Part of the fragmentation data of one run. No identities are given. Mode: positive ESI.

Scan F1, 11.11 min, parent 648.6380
304.0734	46
317.2092	101
335.2061	719
336.1417	394
337.2464	47
354.2181	60
519.2112	141
520.1882	1000
521.2014	248
522.2198	41
560.1505	190
561.1418	56
618.3081	231
619.2931	89
630.2700	100
631.2338	110
632.2822	60

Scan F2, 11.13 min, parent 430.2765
311.2836	454
312.2586	77
340.1703	37
392.2757	128
410.2926	1000
411.2223	231
411.4561	31
412.3087	33

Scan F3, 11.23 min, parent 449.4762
213.9022	112
236.0533	103
293.1074	209
305.9583	92
309.1328	96
323.0242	105
329.0208	96
332.1591	98
349.2021	109
351.1390	89
368.9306	91
375.6781	123
390.2951	108
391.3922	151
403.1168	169
404.1519	109
406.0765	151
406.8661	184
412.2270	176
413.2473	119
414.1462	108
429.3130	88
430.3100	140
431.2403	1000
432.3066	555
433.3538	105
439.0851	104
439.7321	103

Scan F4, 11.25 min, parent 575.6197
265.1782	115
278.1113	116
283.1370	93
428.2034	98
442.1632	86
455.2968	368
458.3471	123
474.2320	111
477.1601	94
488.1414	125
496.3850	100
500.9357	85
507.1844	96
511.3279	86
525.2515	99
526.2211	94
527.2601	127
528.2073	117
528.4597	85
539.3369	116
540.3627	127
541.2466	112
543.1635	97
555.4279	124
556.3048	1000
557.2684	464
558.3759	933
559.2516	238

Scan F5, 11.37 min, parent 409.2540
171.1219	55
185.1705	99
195.1487	124
209.1154	54
211.2027	78
213.1481	376
223.2098	116
227.1435	104
237.1473	54
249.1558	88
251.2296	143
263.1694	136
265.1864	136
267.1550	1000
268.1653	215
281.2062	78
291.1685	57
293.1936	58
295.1805	167
303.2200	70
307.1995	111
309.1985	674
310.2076	153
321.1831	376
322.1785	123
333.3087	46
391.2636	308
392.2322	100

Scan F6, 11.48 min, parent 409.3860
185.0705	55
195.1516	74
211.0784	62
213.1306	389
223.1366	76
227.1189	65
229.1346	55
249.1377	55
251.1739	94
253.1880	54
263.2359	101
264.1169	72
265.1650	99
267.1233	1000
268.1237	338
291.2488	87
293.1730	60
295.1729	166
303.2166	69
309.1627	447
310.1403	72
321.1865	304
322.1293	72
334.1408	169
335.1321	172
378.1070	121
391.2829	305
392.2832	83

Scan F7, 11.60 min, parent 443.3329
247.1123	39
261.1605	63
271.2443	71
299.1142	84
301.1406	98
302.1238	57
307.1349	71
317.1792	89
318.1066	70
335.1428	41
353.2200	43
379.2595	36
383.2610	39
389.2130	115
391.2479	45
395.2727	50
405.2888	49
406.2448	80
407.2602	346
408.2727	131
409.2613	100
410.2074	37
423.3118	212
424.2705	233
425.2242	1000
426.2704	426
429.0159	54
441.4100	41

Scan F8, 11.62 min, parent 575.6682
263.1262	110
278.1351	106
281.9967	116
332.1087	221
411.2346	163
426.2561	117
430.2423	103
431.2354	103
447.2060	106
458.2596	115
464.2921	230
475.2227	115
476.2359	101
477.1706	510
478.2113	112
508.3048	147
524.3487	136
525.4048	123
526.2767	116
527.2952	261
528.3392	116
531.2216	102
538.2921	156
540.3705	135
556.3064	986
557.2140	467
558.2943	1000
559.2875	391

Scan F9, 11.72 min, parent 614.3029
288.0939	214
289.0911	33
290.2095	42
315.1199	35
317.2122	70
318.0819	51
328.2607	311
329.3339	65
358.1570	41
412.1971	48
415.2274	33
440.1941	50
445.3041	254
446.3802	38
539.3108	63
546.3716	49
564.3850	132
565.3503	51
578.3044	121
582.3311	191
583.3115	205
584.2794	1000
585.3158	433
586.2372	63
595.2440	51
596.2974	119
597.3772	169
598.2986	41

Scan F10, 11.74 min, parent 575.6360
265.2307	209
296.1772	120
298.2347	107
336.2860	85
347.0492	86
387.2455	83
411.2821	130
429.2015	251
457.3239	116
458.2352	146
459.1566	138
464.2832	89
474.2364	88
476.1263	139
514.1682	88
521.6469	127
524.2086	140
526.3972	82
527.2794	92
538.2345	81
541.3318	119
542.2506	86
544.2978	113
556.3304	765
556.9979	83
557.2480	243
558.2892	1000
559.3246	366

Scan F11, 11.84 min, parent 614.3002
288.0581	134
290.1038	40
317.2239	85
318.1407	68
328.3261	81
335.2051	54
445.3131	107
446.2704	34
451.3239	42
468.2479	38
540.2957	39
582.2155	37
583.2761	41
584.2810	1000
585.2780	345
586.3398	92
594.2206	39
595.2429	108
596.3956	40
597.2637	53
598.2567	46

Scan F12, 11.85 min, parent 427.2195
182.1180	44
219.2352	65
233.2674	56
240.1754	89
247.1598	158
267.1622	35
285.1440	66
303.1860	36
358.2229	61
365.2350	41
382.3052	61
391.2454	53
392.2618	53
400.2682	119
407.2863	80
408.2451	35
409.2809	1000
410.2816	395
411.2484	33

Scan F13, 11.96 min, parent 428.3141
182.1380	49
219.1884	97
233.1907	78
240.1682	101
241.1418	35
247.1544	177
248.1293	45
358.2267	82
400.2683	179
409.2839	1000
410.2678	464
411.2177	95

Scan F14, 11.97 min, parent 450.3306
195.0843	94
212.1636	68
236.1000	357
255.1212	1000
255.9539	178
256.1502	262
272.0614	131
303.1466	73
322.1990	67
323.0878	134
338.1783	74
368.1625	70
376.2133	82
393.1650	177
400.4591	127
414.0540	102
416.0532	82
420.1718	86
422.2385	180
423.1190	76
423.3505	76
426.7520	87
431.5123	151
432.2054	167
433.1769	245
434.1160	192
434.2614	92
441.1223	77

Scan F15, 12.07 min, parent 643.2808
280.1015	51
298.1950	39
311.1241	53
328.3224	141
329.1681	248
331.0659	33
346.2775	1000
347.2776	148
391.1503	34
461.1956	141
461.9165	46
463.1128	48
579.1719	138
580.1877	90
597.2021	360
598.1859	146

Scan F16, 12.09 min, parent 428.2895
182.1241	33
214.1163	30
215.1567	47
219.1913	91
233.1927	134
240.1452	140
243.1629	38
247.1480	203
248.1832	48
325.1809	46
328.2579	37
356.1753	31
358.2227	89
359.2681	36
381.2551	45
382.2480	87
384.1364	38
386.1195	38
387.1344	263
391.2008	33
392.3143	55
393.2346	45
400.2813	171
401.2509	51
408.3006	174
409.2925	1000
410.2789	524
411.2599	116

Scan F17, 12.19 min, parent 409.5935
133.1210	38
175.1943	47
197.0437	65
199.0880	63
200.1560	33
207.1168	39
209.1045	53
211.1099	708
212.1166	125
213.1170	75
215.0642	42
225.1358	42
242.0974	35
245.1147	44
251.1910	107
254.1118	34
263.1076	44
265.1137	42
267.1656	112
269.1744	1000
270.1818	231
283.1674	38
293.2689	48
307.1142	39
320.0920	34
321.1395	49
391.2577	237
392.3261	46

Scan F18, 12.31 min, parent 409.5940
157.0929	37
173.1171	42
175.1718	69
187.1926	43
195.0543	37
197.2004	40
199.1225	56
209.1303	36
211.1102	569
212.1184	96
225.1428	65
227.0748	42
245.0682	56
251.1643	138
253.1839	34
265.1960	51
267.1229	54
269.1705	1000
270.1377	129
271.1294	37
281.1752	50
285.2534	69
297.2192	31
307.1680	47
339.2115	55
391.2472	173
392.3868	64
393.2594	40

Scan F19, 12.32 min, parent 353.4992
169.1101	135
193.0867	371
255.0532	766
263.1460	150
279.3033	330
293.1781	1000
312.6772	177
318.7104	484
319.3351	120
320.1427	73
325.2604	49
331.1782	682
334.0217	140
336.3643	911

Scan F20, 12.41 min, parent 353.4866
155.1152	244
191.1470	201
233.0855	150
236.2405	143
236.9592	304
241.1781	298
254.0530	186
293.2404	146
308.8969	189
312.3655	117
312.9593	119
317.3341	162
323.1780	154
332.0850	154
334.1284	1000
335.0784	394
337.3656	173
341.1790	123

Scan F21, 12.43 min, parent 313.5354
103.1040	193
109.0959	640
111.0710	108
123.1586	632
124.1467	129
125.1657	112
151.0444	133
159.1108	113
165.1302	299
172.1738	111
187.0968	125
191.1188	125
201.2297	220
215.1982	121
216.1156	78
217.2719	81
222.1156	152
238.9646	397
239.1550	130
252.0658	111
257.1801	1000
267.1901	88
271.0281	82
286.3246	103
294.2072	125
296.2090	398
296.8244	96
297.3188	169

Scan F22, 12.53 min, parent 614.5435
207.9410	68
290.0619	48
296.1492	50
313.3161	47
317.2708	42
402.1945	70
438.1657	59
441.3415	52
445.3688	174
446.4429	50
495.3654	53
548.2831	67
566.3214	43
567.3240	59
568.1180	88
568.8494	38
576.2728	42
577.3464	86
578.2947	77
579.3314	42
584.2820	1000
585.2892	385
586.2457	130
595.2597	140
595.4177	51
596.3184	186
597.2233	156
599.1526	39

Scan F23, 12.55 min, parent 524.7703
239.2028	196
283.2670	720
313.2703	628
327.1519	1000
329.1909	239
359.2009	538
359.7069	559
434.2930	245
442.3054	280
457.1470	214
461.2230	242
462.2381	210
463.3649	260
464.3922	200
465.4700	246
470.0762	219
478.3079	269
479.2813	951
480.3123	239
484.0810	231
487.3121	251
493.1678	239
494.4526	239
505.3082	638
506.2379	599
507.2733	562
508.3785	888
509.3910	223

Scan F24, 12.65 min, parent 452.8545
172.1610	56
184.1761	39
310.3764	118
312.3697	1000
313.3572	262
314.3428	39

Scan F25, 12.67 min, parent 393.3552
223.0987	31
227.1115	151
239.0884	37
241.1121	35
249.1642	126
251.2051	42
267.1628	346
268.1321	76
281.1699	58
291.1759	123
292.1925	31
305.2447	108
309.1883	91
323.2267	101
375.2633	1000
376.2730	270

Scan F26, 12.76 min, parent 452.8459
172.1797	58
184.1984	40
310.3286	130
312.3610	1000
313.3673	246
314.3069	34

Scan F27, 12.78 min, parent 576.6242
266.1609	37
400.2382	32
508.3056	38
509.3679	32
511.3235	34
526.2950	74
527.3723	68
528.3839	31
529.2771	198
530.2939	82
540.3511	141
541.3114	50
558.3040	1000
559.2649	312
560.2123	42

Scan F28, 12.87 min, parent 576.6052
266.0797	48
278.1375	48
400.2307	37
464.2647	36
498.2791	41
508.3549	37
511.2750	42
526.2855	90
527.2032	46
527.3938	36
528.2616	33
529.2761	153
530.3594	91
531.1638	31
540.3079	118
541.2863	58
557.2781	45
558.2727	1000
558.8392	30
559.2815	378
560.2794	50

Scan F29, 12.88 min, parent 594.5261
296.1223	383
297.0862	62
298.1896	41
312.1078	39
314.1479	33
315.1523	33
332.0960	36
476.2065	43
526.1560	32
526.3497	33
527.2649	33
529.3149	101
530.2069	51
540.2645	39
547.3359	68
557.2743	90
558.2847	572
559.2616	224
575.0253	32
575.3214	185
576.2903	1000
576.7852	43
577.2474	301

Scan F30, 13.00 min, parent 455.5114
286.2652	123
299.0411	165
315.1371	221
327.1442	175
340.2063	161
395.0263	170
405.2420	149
406.2982	162
410.4682	219
413.1493	657
414.0478	201
414.8368	281
415.9895	137
424.3229	135
425.3031	151
431.8557	217
432.3339	597
433.7944	129
434.8008	325
435.2001	165
436.1483	175
436.3369	125
437.3474	478
438.3270	1000
439.3701	204
448.3922	143
452.1122	175
453.4675	924

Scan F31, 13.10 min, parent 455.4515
198.0182	122
200.0232	103
210.1853	112
218.0231	139
310.3297	158
312.3650	545
313.3639	766
314.3601	222
315.0940	117
327.2092	153
328.1871	176
329.1903	132
335.2289	115
340.2460	202
354.2651	212
368.2418	149
391.2698	175
411.2626	146
412.1537	133
412.9877	159
422.2782	130
423.2866	202
435.7151	133
436.3290	518
437.2877	453
438.3093	1000
439.4492	169
453.5169	984

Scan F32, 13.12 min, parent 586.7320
268.2643	212
269.3000	80
270.2817	499
271.2399	98
281.2684	53
282.3467	39
286.3407	31
328.2842	548
329.3191	101
334.0468	39
342.2506	47
508.5884	363
509.5669	162
520.4454	34
526.5485	1000
527.5194	355
528.5126	73
550.5241	62
551.5981	50
568.0258	32
568.4960	841
569.5309	357
570.2485	33
570.4672	45

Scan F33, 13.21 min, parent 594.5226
296.1396	294
298.1291	61
476.1765	71
477.2512	37
511.2930	66
512.3317	48
529.3199	74
530.2700	31
548.1758	33
558.3140	436
559.2749	111
576.2673	1000
577.2821	259

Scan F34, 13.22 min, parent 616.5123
178.9905	167
188.1156	150
207.9516	498
292.0058	170
297.0881	269
303.2175	172
336.1027	1000
337.1472	132
342.1785	175
434.2172	180
470.1976	289
488.2380	150
498.2537	266
499.1693	170
524.2856	130
551.2135	186
569.2361	275
570.3682	144
580.3703	353
582.2184	124
585.3066	212
586.3450	277
597.2461	187
598.3213	229
599.1588	143
599.4709	224
601.2157	200
607.2094	137

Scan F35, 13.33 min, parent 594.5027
208.0009	60
249.0880	36
278.0807	94
296.1426	319
297.0880	44
298.1701	72
308.1472	137
337.1500	97
338.1576	52
476.2395	56
477.2874	37
485.3661	33
493.1946	32
508.2784	45
511.3132	82
529.2755	62
534.3571	56
546.2570	90
547.3040	98
548.3210	64
557.2379	43
558.2671	336
559.3696	119
575.4368	71
576.3129	1000
577.3261	624
578.2981	46
586.7329	35

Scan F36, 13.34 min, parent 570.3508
184.0165	33
267.0789	79
296.1263	1000
297.1310	125
298.1266	157
299.1216	31
452.2690	213
453.1810	75
505.2549	78
506.2318	47
523.1938	302
524.2128	107
533.2166	44
551.4849	50
552.2101	79

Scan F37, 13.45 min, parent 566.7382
267.2474	30
296.2263	73
341.3131	690
342.2986	148
359.2718	53
385.7253	70
387.2363	1000
387.7331	364
388.2251	500
388.7372	243
389.2208	105
415.2274	36
507.2160	59

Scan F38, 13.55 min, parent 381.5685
140.1770	168
185.1735	947
221.0526	239
255.2717	261
257.2095	200
258.0840	213
268.9910	173
269.1814	214
271.0215	184
279.3344	177
280.0842	848
281.0529	467
293.1463	233
296.2548	791
297.2721	232
311.2408	230
321.1162	221
334.1778	230
338.9594	324
339.1509	330
349.9594	483
362.3719	324
363.0218	422
363.3831	1000
364.2228	946
365.2689	447
368.1783	158
376.9280	447

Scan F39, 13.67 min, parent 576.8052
266.0990	44
278.1468	43
280.1467	42
296.1214	59
363.3143	57
508.3073	38
509.3406	35
526.3320	79
527.3173	54
540.3130	142
541.2713	55
558.2875	1000
559.2682	360
560.3046	63

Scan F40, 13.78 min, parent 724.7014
479.2638	144
497.3290	80
523.2668	341
524.2889	126
541.2450	254
542.2389	100
557.3523	115
570.2928	102
588.2755	235
589.3679	87
590.3037	196
591.3079	134
623.1897	85
638.3551	130
639.4268	135
640.3207	77
642.3580	83
652.2877	102
657.4124	126
658.3380	85
659.4080	117
660.4328	180
670.3662	925
671.3416	446
688.4075	1000
689.3580	470
706.3713	515
707.4191	160

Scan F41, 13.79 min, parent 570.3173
183.9915	51
264.0587	96
267.1568	99
278.0686	39
296.0955	1000
297.1260	133
298.1335	82
452.2394	618
452.9897	39
453.2391	144
505.1785	31
505.3433	34
506.3094	39
523.0846	291
523.2924	165
524.1794	63
533.2672	72
533.7584	143
534.0714	216
534.6276	48
535.3497	31
543.7566	37
551.1835	56
551.4476	73
551.7748	128
552.2359	200
553.0187	54

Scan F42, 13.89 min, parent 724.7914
270.1652	270
396.2487	147
421.3022	120
422.3358	112
437.2331	123
504.3156	499
505.3092	191
514.2906	229
515.2653	107
532.2560	296
533.2357	214
551.2830	127
610.3524	283
638.3122	227
639.3522	210
640.3843	119
656.3656	174
657.3450	520
658.3340	189
670.3654	375
671.3558	181
674.3702	238
675.3485	1000
676.2868	424
688.3746	353
689.3406	112
706.3619	140
707.4612	116

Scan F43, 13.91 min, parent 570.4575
196.0260	76
283.3133	294
284.3111	1000
285.3282	310
296.1180	957
297.0960	174
298.1276	69
299.1088	95
311.2933	970
312.3343	785
313.3688	258
371.1984	107
452.2771	596
453.1916	143
472.2560	85
491.2671	149
505.2024	89
523.1591	366
523.5370	123
524.2983	175
533.8325	192
534.4731	87
551.2720	224
551.7904	148
552.1419	201
552.4354	78
552.8492	68
553.3668	132

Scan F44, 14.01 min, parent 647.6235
235.0245	50
273.0987	51
291.1342	66
329.1403	193
347.1568	153
348.2064	38
385.2225	328
386.1728	89
423.1281	42
441.2587	1000
442.2545	335
479.1844	42
527.2887	34
591.3314	448
592.3229	154
593.3308	44
645.4976	31

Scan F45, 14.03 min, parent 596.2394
296.1205	683
297.1559	125
298.1431	202
299.1268	114
311.3366	251
314.0886	82
341.1591	211
343.1923	81
379.1634	65
478.2582	224
509.2046	70
509.3947	75
530.3110	97
531.2297	230
547.1832	115
548.3360	72
548.8191	124
549.2037	141
551.1683	73
558.3199	78
559.3143	140
560.2859	241
561.0887	106
561.4570	91
576.3236	176
577.3604	376
578.3130	1000
579.2814	267

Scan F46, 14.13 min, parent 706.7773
523.2933	572
524.2649	202
525.2943	54
538.2789	62
570.3672	113
579.3367	52
620.3841	74
623.3672	740
624.3579	359
626.4330	81
638.3520	112
639.3737	98
640.3302	74
641.3531	58
652.3726	50
653.3190	53
656.3812	327
657.3951	236
658.3433	64
659.3340	76
660.4202	59
663.4335	95
670.4084	909
671.3629	471
672.3242	67
688.3666	1000
689.3336	411
690.3989	60

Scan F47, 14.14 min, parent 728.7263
554.1889	33
654.2919	74
679.4214	35
680.3477	53
697.3854	761
698.3624	1000
699.3802	265
700.3624	59

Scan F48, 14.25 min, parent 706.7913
409.3135	57
443.1787	37
523.2554	315
524.3560	99
539.4120	31
570.3069	48
588.2448	48
607.3320	215
620.3714	56
621.3829	33
623.3504	329
624.3568	223
625.3323	43
638.3054	66
639.3500	68
656.3629	98
657.4026	79
658.3155	35
659.3902	33
663.3938	1000
670.3839	582
671.3484	119
687.2726	33
688.3987	518
689.3943	199
690.3784	67
693.2062	44
704.4445	77

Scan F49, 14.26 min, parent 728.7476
291.2142	98
316.0540	45
385.1452	59
473.2307	46
570.2947	63
592.1271	69
593.1648	52
615.4064	48
654.3519	73
679.2823	50
680.4186	185
681.3370	71
682.2034	75
682.3978	56
683.1849	45
683.4813	48
692.9991	51
696.4129	86
697.3714	946
698.3728	1000
699.3549	469
700.4502	54
709.4165	84
711.3768	83
725.8705	153
726.1516	281
726.4514	598
726.8376	90

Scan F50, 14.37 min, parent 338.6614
109.1504	39
123.1478	69
135.1512	89
137.1688	63
149.1723	147
163.1652	81
165.1861	40
167.0945	31
177.1556	64
181.1803	38
191.1743	64
198.1687	32
205.2198	41
219.2425	47
226.2295	63
240.2406	50
247.2258	31
254.3018	98
268.1598	39
282.1662	52
303.2939	781
304.2623	143
321.2822	1000
322.3218	165

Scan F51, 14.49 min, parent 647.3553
263.1383	173
292.1703	41
329.1019	59
335.2044	73
336.1658	42
345.1077	59
347.1267	50
385.1668	50
386.2306	50
391.1943	61
419.1501	595
420.0901	133
441.2318	317
442.3109	68
463.2441	55
464.2675	48
469.2803	45
513.2867	715
514.2739	134
527.3755	194
528.3273	88
559.2029	40
591.2878	189
592.2697	60
613.1315	41
642.4258	40
644.8443	50
645.3513	1000

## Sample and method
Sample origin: Fungi
Instrument: amaZon X
Preparation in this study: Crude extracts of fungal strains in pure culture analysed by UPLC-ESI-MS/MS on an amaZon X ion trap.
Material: crude extract of pure fungal culture
Setting: root endosphere isolate
Method: UPLC-ESI-MS/MS, amaZon X
Title: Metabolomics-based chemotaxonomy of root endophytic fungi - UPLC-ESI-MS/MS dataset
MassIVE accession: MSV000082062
